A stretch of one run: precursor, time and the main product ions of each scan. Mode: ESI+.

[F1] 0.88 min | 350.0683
111.004 228
120.007 231
129.018 216
134.006 198
139.003 396
140.023 124
140.986 122
143.009 484
144.006 287
148.022 283
153.013 367
156.997 479
157.026 856
157.049 194
158.995 302
166.002 499
168.000 170
169.022 135
171.013 214
173.010 200
177.006 153
180.017 299
182.015 262
186.993 160
189.005 296
190.029 138
191.021 258
194.015 226
203.020 999
205.016 184
205.035 154
215.023 266
217.037 288
233.033 242
240.039 346
251.044 178

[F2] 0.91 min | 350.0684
111.005 334
120.006 343
129.018 193
139.002 482
140.986 149
143.010 413
144.008 346
146.004 152
148.020 257
153.013 461
155.009 170
156.998 533
157.025 653
157.049 223
158.995 317
166.002 627
167.027 182
168.002 163
171.012 254
173.011 226
177.006 157
180.017 287
182.014 188
185.044 152
186.991 162
189.004 176
191.022 259
194.017 205
203.020 999
205.017 196
205.037 201
215.023 264
217.036 253
233.033 307
240.039 376
251.042 172

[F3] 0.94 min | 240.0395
68.999 51
87.009 22
92.994 18
98.013 31
101.998 65
107.018 31
111.006 446
112.011 18
112.998 34
115.005 57
115.038 81
120.008 105
122.977 20
124.993 26
129.019 233
130.017 19
133.015 18
133.050 88
134.006 44
139.003 999
140.004 47
140.987 29
143.006 33
147.028 16
148.018 18
157.015 167
157.049 248
158.998 37
166.000 17
168.979 20
169.016 19
177.007 37
185.045 61
186.992 34
202.987 24
205.002 24

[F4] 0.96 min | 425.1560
118.065 11
132.081 27
144.081 39
146.060 203
147.062 21
159.091 42
170.059 16
188.071 999
189.073 127
190.076 10
205.097 242
206.101 36

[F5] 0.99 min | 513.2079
132.079 21
144.082 23
146.060 127
147.062 26
159.093 27
170.062 22
177.054 13
188.070 999
189.074 126
190.076 13
205.096 235
206.102 26
289.091 12
511.142 24

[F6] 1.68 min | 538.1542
147.043 89
244.092 77
272.083 49
290.105 121
292.119 54
317.139 46
322.128 190
365.122 43
376.102 78
378.197 50
379.086 57
390.156 55
406.147 999
407.154 201
434.143 249
435.145 95
452.152 109
494.165 43
538.152 568

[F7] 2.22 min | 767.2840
97.027 68
115.040 56
117.053 52
135.065 121
141.055 130
153.075 999
154.081 40
159.068 43
169.048 206
183.066 36
201.075 483
211.057 65
219.084 136
229.071 54
231.085 38
283.082 268
285.116 68
301.091 59
315.109 57
353.141 94
423.152 36
424.170 41

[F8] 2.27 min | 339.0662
119.049 182
147.044 999
148.045 120
153.055 54

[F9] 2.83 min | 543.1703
145.027 65
177.055 239
381.115 206
382.115 45
543.169 999

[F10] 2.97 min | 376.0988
121.065 149
130.051 133
145.028 177
149.059 62
177.054 448
185.044 57
195.063 53
239.010 60
244.094 999
245.096 118
250.109 136
272.090 198
273.094 44
290.100 88
376.100 60

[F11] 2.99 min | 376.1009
121.064 172
130.049 127
177.057 84
239.016 63
244.036 27
244.094 999
245.097 93
250.107 160
272.090 244
273.094 40
278.075 43
290.098 158
291.098 30
376.103 122

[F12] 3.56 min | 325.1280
105.034 175
163.038 999
164.044 113
165.052 74
173.057 54
176.044 52
177.055 153
181.088 58
191.034 59
205.050 214
219.099 210
229.088 64
247.095 761
248.101 121

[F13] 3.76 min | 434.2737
145.028 107
167.106 70
177.055 212
241.146 54
261.057 91
271.057 46
281.079 59
283.060 876
283.696 60
284.064 204
284.192 39
295.060 98
297.073 51
297.687 45
309.040 40
309.074 124
313.071 999
314.075 203
315.078 50
319.214 46
323.093 160
324.093 67
337.072 271
338.073 88
349.072 153
350.076 46
351.083 54
361.074 127
362.076 50
367.081 64
367.240 42
379.083 186
380.094 41
397.090 150
398.096 55
415.110 58

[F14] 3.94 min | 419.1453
85.029 43
87.057 99
93.071 38
105.019 37
116.033 47
117.033 61
127.037 61
133.061 186
135.118 130
140.071 42
145.028 386
146.031 328
147.037 78
149.059 96
153.128 124
154.086 50
159.029 39
173.025 118
177.055 812
178.058 815
179.061 181
187.039 67
199.040 43
199.108 74
201.018 999
202.022 139
203.034 396
213.091 36
215.033 134
227.038 37
229.049 49
241.087 75
269.081 333
270.081 61
287.091 317
288.095 64

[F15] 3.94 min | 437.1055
105.022 33
107.086 48
117.034 67
121.104 64
127.037 94
133.101 74
137.095 62
145.027 414
147.120 39
149.058 71
149.096 41
159.027 33
177.027 70
177.055 817
178.058 149
191.145 42
199.035 178
204.063 54
221.040 42
243.040 41
255.109 56
261.057 999
262.062 110
287.043 39
287.138 38
289.056 100
297.121 84
315.133 68
316.136 38
347.168 40
390.179 119
391.188 61
397.185 172
423.170 61
434.168 77
437.104 426

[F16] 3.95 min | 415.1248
117.033 50
145.028 405
146.031 39
147.044 17
149.059 62
177.054 999
178.058 116
179.061 10
201.019 18

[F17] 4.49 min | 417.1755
145.029 411
146.034 87
147.040 59
149.060 81
167.070 383
168.071 35
177.055 999
178.056 202
209.080 120
243.050 52

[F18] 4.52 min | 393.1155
89.041 34
117.033 64
145.028 591
147.044 134
149.060 128
161.131 36
177.054 999
178.059 38
203.032 56
393.114 154

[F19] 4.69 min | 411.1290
117.034 72
127.039 40
145.028 640
146.031 73
147.041 32
149.061 68
177.055 999
178.058 107
215.023 24

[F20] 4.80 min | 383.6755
107.050 53
136.077 25
147.046 16
217.094 21
222.067 16
239.100 17
272.119 17
273.145 22
298.136 50
304.127 35
309.118 26
312.127 23
313.135 78
318.129 21
320.147 21
326.160 66
332.163 28
340.154 22
340.664 25
341.166 18
346.162 17
346.672 17
354.670 47
359.664 17
360.674 92
361.174 54
365.660 21
368.671 157
369.171 52
369.675 95
370.178 35
370.686 19
374.671 386
375.173 197
375.677 34
383.676 999

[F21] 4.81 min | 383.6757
107.051 57
136.075 31
216.070 24
221.078 27
239.099 27
245.117 30
250.109 22
257.098 21
298.136 42
304.132 85
306.147 23
312.145 25
313.138 88
318.126 30
326.163 69
326.665 29
340.163 30
346.675 24
352.162 20
354.674 47
355.177 20
359.671 25
360.158 20
360.673 106
361.172 57
361.673 25
365.667 22
368.673 192
369.172 95
369.677 75
370.176 20
374.670 397
375.127 19
375.172 154
375.677 39
383.676 999

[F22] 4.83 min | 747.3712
127.041 30
147.045 34
177.056 56
221.079 34
374.668 48
383.676 999
384.178 291
384.678 130
393.114 36
720.357 64
722.381 75
723.393 51
728.384 34
728.412 45
732.375 137
747.371 148

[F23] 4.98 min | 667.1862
127.040 49
193.048 21
365.207 21
389.085 64
390.091 33
404.110 62
419.134 758
420.134 71
421.136 23
474.729 27
540.012 35
558.007 24
622.028 999
623.030 138
624.027 40

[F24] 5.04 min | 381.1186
115.033 17
119.050 113
120.052 26
129.056 24
147.043 999
148.047 111
157.052 18
221.081 21

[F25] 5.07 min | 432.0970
178.063 15
206.058 31
207.065 725
208.068 97
223.042 20
226.039 45
229.047 758
230.050 51
232.046 13
235.044 114
237.043 12
244.049 668
244.274 15
245.051 28
246.044 21
247.057 83
249.006 11
253.054 999
254.056 63
255.049 23
262.062 12
329.070 15
332.076 59
338.073 211
339.076 15
347.079 20

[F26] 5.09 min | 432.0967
159.032 13
178.062 17
206.056 40
207.065 795
208.068 82
223.043 19
226.038 42
229.047 720
230.050 49
232.045 19
235.043 117
244.049 633
244.252 11
244.271 12
245.052 36
246.044 26
247.056 80
253.054 999
254.057 45
255.051 22
262.061 12
329.066 12
332.078 45
338.073 195
339.075 18
347.079 15

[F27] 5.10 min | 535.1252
226.038 37
235.044 99
244.050 580
245.051 32
246.047 15
253.054 999
254.057 54
255.049 26
262.059 14
329.069 78
338.073 896
339.074 83
340.069 16
347.077 70

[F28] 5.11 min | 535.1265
147.080 17
161.060 74
177.055 17
187.073 14
197.130 12
199.112 19
206.052 16
207.066 48
209.093 14
215.104 14
219.063 12
221.078 17
226.041 29
235.044 99
241.120 21
243.128 12
244.050 516
244.261 21
245.048 25
253.054 999
254.055 42
255.052 28
301.043 14
309.025 21
321.184 14
329.069 58
338.072 787
339.076 80
347.079 52
369.207 13

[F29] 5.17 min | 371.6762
120.081 111
196.083 93
211.093 82
230.118 183
240.115 104
254.118 78
257.112 133
259.125 100
262.129 86
270.118 94
271.113 78
278.140 98
279.126 151
285.141 306
292.130 109
298.147 102
299.145 79
305.141 104
307.156 137
312.146 107
314.154 115
318.147 102
326.661 353
327.163 138
328.154 325
328.650 79
335.665 250
340.657 652
341.160 247
349.663 999
350.162 262
353.667 115
357.674 79
362.672 402
363.174 136
371.675 945

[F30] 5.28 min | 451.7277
208.033 37
266.134 44
310.149 38
345.667 106
346.167 49
350.661 49
352.677 80
381.194 35
381.683 50
388.196 45
402.208 51
407.701 43
437.729 164
442.729 55
451.726 999

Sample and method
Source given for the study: food metagenome
Mass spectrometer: maXis
Extract: ethanol
Method: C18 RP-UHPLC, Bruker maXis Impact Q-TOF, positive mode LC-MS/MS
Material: food and beverage
Project: Global Foodomics dataset 3500
